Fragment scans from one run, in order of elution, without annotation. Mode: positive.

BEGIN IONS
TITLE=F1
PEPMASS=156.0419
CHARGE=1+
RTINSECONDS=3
55.935 17
64.945 18
69.039 19
72.938 410
73.938 23
74.097 161
83.050 17
90.948 133
97.957 18
108.958 34
113.964 560
114.966 32
115.964 58
130.063 130
131.974 312
132.959 21
132.976 31
133.974 31
149.985 19
156.042 999
END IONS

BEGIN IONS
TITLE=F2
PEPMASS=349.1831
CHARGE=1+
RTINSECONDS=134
70.066 126
84.081 151
86.097 104
108.130 73
109.884 73
129.102 80
185.830 66
270.948 72
322.122 73
349.183 999
END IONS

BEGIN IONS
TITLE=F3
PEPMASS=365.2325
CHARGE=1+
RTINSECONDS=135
70.066 93
81.070 109
81.964 54
84.081 99
86.097 213
93.070 68
95.085 101
107.086 129
131.085 134
133.101 134
145.101 70
147.117 78
157.102 91
158.857 58
159.116 64
161.132 90
281.190 64
283.206 134
311.201 176
329.211 87
347.222 117
365.232 999
END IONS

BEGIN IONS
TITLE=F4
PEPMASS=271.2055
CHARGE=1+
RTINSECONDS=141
72.081 293
86.097 456
147.117 220
248.022 477
253.194 470
271.206 999
END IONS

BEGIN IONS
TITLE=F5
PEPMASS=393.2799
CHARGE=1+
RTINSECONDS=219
95.086 339
119.085 219
135.116 259
375.270 354
393.281 999
END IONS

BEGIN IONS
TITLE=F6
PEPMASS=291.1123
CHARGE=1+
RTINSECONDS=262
289.097 999
291.112 787
END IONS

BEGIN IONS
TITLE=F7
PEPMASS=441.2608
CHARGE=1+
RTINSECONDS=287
56.066 36
61.983 35
69.071 58
81.070 52
93.070 51
95.086 91
105.070 56
107.085 56
109.101 101
121.102 61
123.079 44
123.117 87
145.101 66
149.096 115
157.102 55
159.117 86
166.826 47
173.131 56
199.148 51
253.196 45
441.259 999
END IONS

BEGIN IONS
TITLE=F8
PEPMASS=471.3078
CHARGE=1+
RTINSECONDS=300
81.070 91
95.086 70
107.086 57
109.101 75
133.101 73
147.117 67
159.116 56
161.096 54
161.133 47
221.278 56
361.807 60
447.239 59
449.250 60
453.299 98
471.304 999
END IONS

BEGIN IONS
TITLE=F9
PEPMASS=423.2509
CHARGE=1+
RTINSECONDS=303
77.963 55
81.071 70
93.070 140
95.086 111
107.086 78
149.096 79
253.191 73
328.361 65
423.248 999
END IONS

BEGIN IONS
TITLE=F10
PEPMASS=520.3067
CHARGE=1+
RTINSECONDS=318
168.167 58
170.804 56
501.357 138
502.360 73
520.306 999
END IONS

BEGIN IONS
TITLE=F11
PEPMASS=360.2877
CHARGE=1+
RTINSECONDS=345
81.070 652
82.074 369
95.086 666
96.089 479
107.086 418
108.089 378
109.101 622
110.105 546
121.101 378
122.105 372
133.101 305
134.104 307
135.117 453
136.120 574
147.117 327
148.120 422
149.132 319
150.136 453
162.136 403
176.151 290
216.183 384
217.186 333
222.157 332
248.172 364
249.175 432
263.191 300
277.207 309
360.288 999
END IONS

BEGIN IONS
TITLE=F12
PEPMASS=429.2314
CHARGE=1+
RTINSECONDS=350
52.935 125
69.071 139
77.957 136
80.091 134
81.070 345
84.101 141
97.102 209
107.086 198
109.101 277
111.954 163
119.086 201
131.086 140
133.101 263
135.117 195
149.096 359
150.099 200
151.075 430
159.116 245
197.132 186
201.164 190
213.164 150
223.132 158
253.195 158
275.164 323
291.196 191
335.326 177
429.232 999
END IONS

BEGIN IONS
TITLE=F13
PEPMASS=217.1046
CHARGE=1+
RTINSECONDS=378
75.088 59
80.948 152
157.026 97
217.104 999
END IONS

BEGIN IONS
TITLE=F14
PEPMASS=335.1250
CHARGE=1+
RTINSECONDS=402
74.016 81
83.950 93
335.126 999
END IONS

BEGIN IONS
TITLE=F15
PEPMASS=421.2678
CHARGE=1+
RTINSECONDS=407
67.989 129
271.164 999
321.144 178
376.769 183
END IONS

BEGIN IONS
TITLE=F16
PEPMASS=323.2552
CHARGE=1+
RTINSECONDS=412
81.070 51
91.055 60
93.071 50
95.086 109
105.070 53
107.086 86
161.133 62
163.148 50
187.149 45
205.020 47
213.164 107
215.180 52
227.180 46
229.197 47
243.888 47
323.257 999
END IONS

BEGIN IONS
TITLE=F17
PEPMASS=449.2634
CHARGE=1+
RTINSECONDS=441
96.093 58
281.185 75
299.195 412
386.950 68
449.263 999
END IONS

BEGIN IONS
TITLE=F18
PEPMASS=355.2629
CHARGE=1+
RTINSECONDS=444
71.086 75
79.022 134
81.070 106
93.037 109
93.070 71
95.016 170
97.101 86
105.070 90
107.086 132
119.085 98
121.101 110
133.101 108
145.102 95
147.117 82
159.117 149
161.132 140
162.045 72
173.132 86
183.116 79
199.148 110
213.162 160
227.142 83
241.195 101
245.154 81
247.170 72
261.183 63
337.251 59
355.259 999
END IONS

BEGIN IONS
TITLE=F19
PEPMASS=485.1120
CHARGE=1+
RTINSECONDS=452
79.946 47
139.158 43
142.142 48
163.821 40
485.112 999
END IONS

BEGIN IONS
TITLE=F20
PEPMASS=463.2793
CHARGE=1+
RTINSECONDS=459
73.178 53
81.077 53
91.407 64
97.663 63
299.195 257
381.541 75
463.279 999
END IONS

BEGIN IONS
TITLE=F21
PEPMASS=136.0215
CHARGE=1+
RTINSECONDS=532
78.041 30
94.065 31
94.900 37
95.061 31
107.086 45
109.076 58
136.022 999
END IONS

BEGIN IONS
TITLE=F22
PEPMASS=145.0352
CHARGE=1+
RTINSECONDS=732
62.930 20
84.960 170
97.008 77
102.971 47
120.981 23
121.966 125
122.019 999
145.035 50
END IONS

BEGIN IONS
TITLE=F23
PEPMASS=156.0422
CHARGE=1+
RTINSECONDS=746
72.938 687
73.938 41
74.097 130
74.938 22
90.948 300
91.948 23
108.959 64
113.964 999
114.966 54
115.964 60
130.063 89
131.974 634
132.959 33
132.977 44
144.967 21
149.985 28
156.042 848
END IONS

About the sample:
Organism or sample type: Rattus norvegicus
Mass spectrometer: Q Exactive
Preparation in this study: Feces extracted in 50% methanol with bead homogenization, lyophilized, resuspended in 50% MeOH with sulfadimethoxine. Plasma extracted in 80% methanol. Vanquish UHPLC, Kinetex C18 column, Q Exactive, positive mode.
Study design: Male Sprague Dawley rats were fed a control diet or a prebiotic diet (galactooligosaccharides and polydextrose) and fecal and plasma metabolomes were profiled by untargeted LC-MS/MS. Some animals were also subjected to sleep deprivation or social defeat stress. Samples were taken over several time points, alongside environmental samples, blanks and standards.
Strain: Sprague Dawley
Material: feces
Time: time point 4
Method: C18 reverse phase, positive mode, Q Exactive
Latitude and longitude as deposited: 42.06 N, 87.67 W
Extract: methanol-water methanol-water (1:1)
Sleep: sleep deprivation
Treatment: control diet
Dataset: ONR Primary - Stool and Plasma
Keywords: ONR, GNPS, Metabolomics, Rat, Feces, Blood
